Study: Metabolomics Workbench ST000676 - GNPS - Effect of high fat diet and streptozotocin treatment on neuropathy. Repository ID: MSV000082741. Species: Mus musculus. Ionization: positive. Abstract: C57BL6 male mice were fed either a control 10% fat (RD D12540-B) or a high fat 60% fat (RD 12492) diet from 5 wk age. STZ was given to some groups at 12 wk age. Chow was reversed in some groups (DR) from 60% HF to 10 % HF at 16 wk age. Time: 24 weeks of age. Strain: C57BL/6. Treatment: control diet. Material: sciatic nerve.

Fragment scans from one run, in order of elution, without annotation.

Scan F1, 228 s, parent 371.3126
355.0716 9
354.3555 52
354.3230 15
354.2951 7
354.2486 6
354.1902 6
353.3505 16
353.3075 4
353.2810 4
339.2854 4
327.0001 10
326.0070 20
312.3102 15
312.2925 38
311.3129 4
311.2920 6
311.2836 10
310.8748 4
310.3126 4
268.9773 62
266.9965 11
259.1888 40
241.1790 45
175.0829 4
166.9483 8
163.1416 5
147.0634 27
129.0538 100
128.9527 15
111.0457 40
101.0580 24
88.1100 11
83.0497 6
71.0841 6
59.0626 94
57.0718 7

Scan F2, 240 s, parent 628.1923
628.1959 83
611.3226 4
611.2872 17
611.1772 8
593.1705 6
445.1216 24
429.0918 11
414.2722 4
389.1044 3
371.1025 100
355.0710 82
341.0215 18
301.1432 6
297.0792 8
281.0537 21
266.9988 14
241.0699 5
223.0650 24
221.0867 4
171.0779 3

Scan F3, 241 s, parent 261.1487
244.1888 4
244.1491 4
244.1215 6
226.1813 4
220.0999 6
220.0570 4
202.1102 19
201.0719 16
201.0621 16
201.0281 19
200.0574 14
160.0606 3
160.0453 8
160.0332 15
160.0087 13
159.9975 3
159.1201 5
159.0365 8
159.0278 22
158.9956 23
156.1008 5
149.0208 8
142.0869 7
142.0404 3
141.0359 13
141.0018 38
140.0025 38
131.0850 5
121.0956 6
99.9784 43
98.9745 100
71.0457 4
67.0544 3
59.0616 3

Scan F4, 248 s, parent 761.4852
761.4871 100
744.4592 10
688.3973 3
219.1737 65
184.0721 3
179.1057 3

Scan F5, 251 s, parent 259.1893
242.2152 9
242.1782 8
242.1439 9
242.1275 8
241.1731 4
240.9069 3
218.0713 5
218.0324 5
200.0544 4
199.0329 12
181.0080 4
180.9780 8
175.1347 8
175.1180 5
158.0819 4
158.0112 100
139.9963 3
98.9738 51
97.9892 3
88.1129 6
59.0620 9

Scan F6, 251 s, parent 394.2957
394.2990 100
377.3306 1
377.2516 1
359.2141 1
335.2100 1
282.1647 3
281.1689 2
280.1680 1
263.1552 1
195.1209 1
169.0380 2
168.0360 2
167.0316 1
152.0286 5
151.0269 13
150.0255 11
149.0220 9
121.0268 1
116.1444 1
113.1303 1
88.1096 1
71.0876 1
57.0710 1

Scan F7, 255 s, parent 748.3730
748.3739 100
731.5011 2
731.4724 13
730.5453 1
688.1180 1
650.5319 2
650.5134 1
633.5811 4
633.5587 2
542.2024 12
478.2341 2
448.2187 2
413.2641 2
378.1768 2
341.0921 1
238.0255 1
222.1843 2
221.1793 13
220.1770 25
219.1743 22
203.1446 2
184.0707 8
163.1084 1

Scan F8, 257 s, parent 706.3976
706.3983 100
704.1302 1
689.5625 1
688.4733 1
671.4091 1
646.1729 1
608.5320 1
591.5471 3
591.5172 1
547.5043 1
547.4696 2
428.2873 2
427.2715 2
421.2572 1
413.2531 1
316.1898 1
265.2541 1
184.0710 11
88.1119 17

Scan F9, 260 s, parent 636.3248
636.3185 15
619.2939 100
589.2878 8

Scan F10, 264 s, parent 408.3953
408.3931 5
391.2835 64
279.1587 12
261.1487 4
167.0325 15
149.0223 100
113.1309 3
71.0858 3

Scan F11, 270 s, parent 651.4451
651.4495 100
634.4247 14
634.3834 5
569.4846 2
416.2568 42
413.2680 4
373.3436 2
373.3286 4
313.3213 2
312.3240 2
304.3033 1
302.1427 5
301.1387 7
261.1122 19
219.1725 17
198.0892 33
184.0589 2
130.0232 4
102.1337 3

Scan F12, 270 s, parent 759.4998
742.4828 22
742.4497 29
697.2546 8
697.1614 4
662.1158 3
657.1669 6
621.8262 7
605.5516 66
503.1076 3
421.3398 3
369.2166 6
355.0785 7
281.0645 4
266.9792 23
219.1726 100
203.1472 3
185.0841 4
184.0713 80
177.1262 10
104.1059 3

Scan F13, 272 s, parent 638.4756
638.4786 4
621.3110 100
565.2478 15
509.1845 20
453.1232 5
335.1762 3
301.1406 17

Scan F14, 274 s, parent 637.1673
637.1682 100
581.2347 5
581.1069 92
525.1767 4
479.0779 11
328.9813 4
164.9555 3

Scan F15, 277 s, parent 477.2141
477.2159 9
417.1592 100
361.0970 37
335.1779 52
305.0318 14
279.1143 27
271.2043 17
243.1735 3
223.0508 14
215.1420 10

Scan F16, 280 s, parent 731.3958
731.3962 100
645.3015 2
643.2931 1
621.3182 2
392.2924 1
340.2936 2
339.2804 2
184.0714 9
111.0916 40
111.0571 1

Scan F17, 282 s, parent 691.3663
691.3634 100
621.3171 3
576.5079 9
565.2409 1
509.1827 3
453.1304 1
413.2669 27
301.1395 7
184.0745 1
71.0608 13

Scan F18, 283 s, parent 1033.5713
1033.5682 100
643.2906 65
413.2642 33

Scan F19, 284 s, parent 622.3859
620.3283 6
566.2504 87
565.2471 20
510.1879 100
509.1849 50
454.1263 35
453.1221 23
434.1573 10
433.1544 8
398.0642 7
397.0591 6
336.1809 24
335.1771 19
280.1178 17
279.1140 21
272.2085 17
271.2056 13
241.0622 3
224.0546 12
223.0513 20
216.1461 6
215.1429 7

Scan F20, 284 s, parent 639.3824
624.3235 6
624.1422 3
623.9620 4
623.7545 5
623.3569 4
622.3129 100
621.3102 13
620.3341 3
566.2500 34
565.2482 13
510.1879 24
509.1843 18
454.1261 10
453.1222 9
336.1804 11
335.1770 10
280.1175 6
279.1138 7
272.2084 7
271.2055 6
224.0545 4
223.0509 6

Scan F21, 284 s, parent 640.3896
623.3159 100
622.3143 12
567.2539 30
566.2514 11
511.1911 25
510.1884 18
509.1851 4
455.1288 7
454.1269 6
337.1832 4
336.1798 5
335.1762 3
280.1173 4
279.1144 3
272.2078 3
223.0512 3

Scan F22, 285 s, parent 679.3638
679.3629 100
677.1972 3
621.3106 10
565.2473 2
509.1888 2
59.0629 26

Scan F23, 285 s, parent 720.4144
720.4161 100
718.1186 1
622.3179 1
621.3143 8
605.5502 11
509.1909 1
184.0717 1
100.1121 6

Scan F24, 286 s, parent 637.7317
621.3099 100
565.2484 30
509.1852 31
453.1229 9
335.1768 8
279.1141 6
271.2051 5
223.0512 4

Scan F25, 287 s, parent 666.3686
666.3684 84
621.3106 100
565.2479 10
509.1845 12
453.1193 3

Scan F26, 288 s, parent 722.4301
722.4270 100
621.3101 62
565.2474 3
509.1845 4
102.1277 29

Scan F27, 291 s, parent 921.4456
921.4454 86
643.2926 100
301.1411 18

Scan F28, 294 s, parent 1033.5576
1033.5715 100
643.2906 51
413.2659 42

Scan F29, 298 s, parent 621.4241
621.4305 15
591.3110 4
565.2474 100
535.2415 7
509.1841 95
453.1230 24
433.1552 8
397.0600 6
377.0900 7
335.1749 17
321.0298 5
297.1227 3
279.1157 15
271.2068 11
223.0521 13
215.1423 5

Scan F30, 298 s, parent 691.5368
691.5369 37
413.2674 100
301.1404 30
184.0722 9

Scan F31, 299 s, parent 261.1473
243.1359 11
219.0961 16
201.0583 38
200.9342 20
200.0299 5
160.0385 14
160.0090 41
159.0286 40
158.9991 27
141.0071 51
140.0049 27
105.0705 11
99.9830 20
99.9745 7
98.9757 100

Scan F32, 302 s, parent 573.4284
573.4294 45
555.4682 3
555.4224 28
555.4033 7
443.3656 100
366.3452 10
366.3283 10
295.3037 8
149.0727 5

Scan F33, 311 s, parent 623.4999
623.4979 100
606.4250 30
606.3186 10
567.2612 3
567.2357 1
550.2825 2
550.2574 2
511.1847 2
510.1805 3
494.2000 1
494.1788 1
493.2216 1
486.3253 3
472.3551 1
437.1267 1
120.0881 2
119.0849 6

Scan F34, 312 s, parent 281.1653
281.1630 23
207.0913 20
206.0858 8
205.0867 3
151.0278 100
150.0260 82
149.0222 47
122.0345 4

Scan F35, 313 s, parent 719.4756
719.4730 100
702.4465 43
701.5621 4
701.5074 2
660.4528 2
646.3856 12
616.4160 6
604.5408 68
578.5179 4
578.5017 2
496.2702 7
441.2933 20
340.2925 3
301.1425 4
283.2838 3
282.2750 4
281.2665 3
219.1733 51
203.1442 3
185.0753 8
184.0730 27

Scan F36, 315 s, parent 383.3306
383.3323 100
365.3199 10
339.0022 1
301.1395 46
295.2853 2
247.2446 2
157.0977 2

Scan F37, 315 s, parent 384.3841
367.3666 100
367.2983 5
367.2627 12
366.3867 10
366.3721 4
366.3129 13
310.3102 33
302.1429 50
301.1487 12
296.2921 18
112.1101 4
88.1113 5
62.0614 17
57.0702 4

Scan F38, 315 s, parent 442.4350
442.4410 100
425.3801 36
425.3444 26
425.2971 7
425.2360 40
406.3660 13
384.3041 23
375.3665 9
88.1070 8
83.0854 4
59.0624 52

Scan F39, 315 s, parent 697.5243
697.5283 100
638.4543 22
514.4568 13

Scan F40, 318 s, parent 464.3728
464.3779 100
447.4152 3
447.3472 13
447.1271 5
429.0867 2
419.3209 3
417.3082 4
391.2827 3
339.3373 3
338.3333 9
261.2597 3
174.1644 2
153.0531 2
149.0214 6
74.0975 47
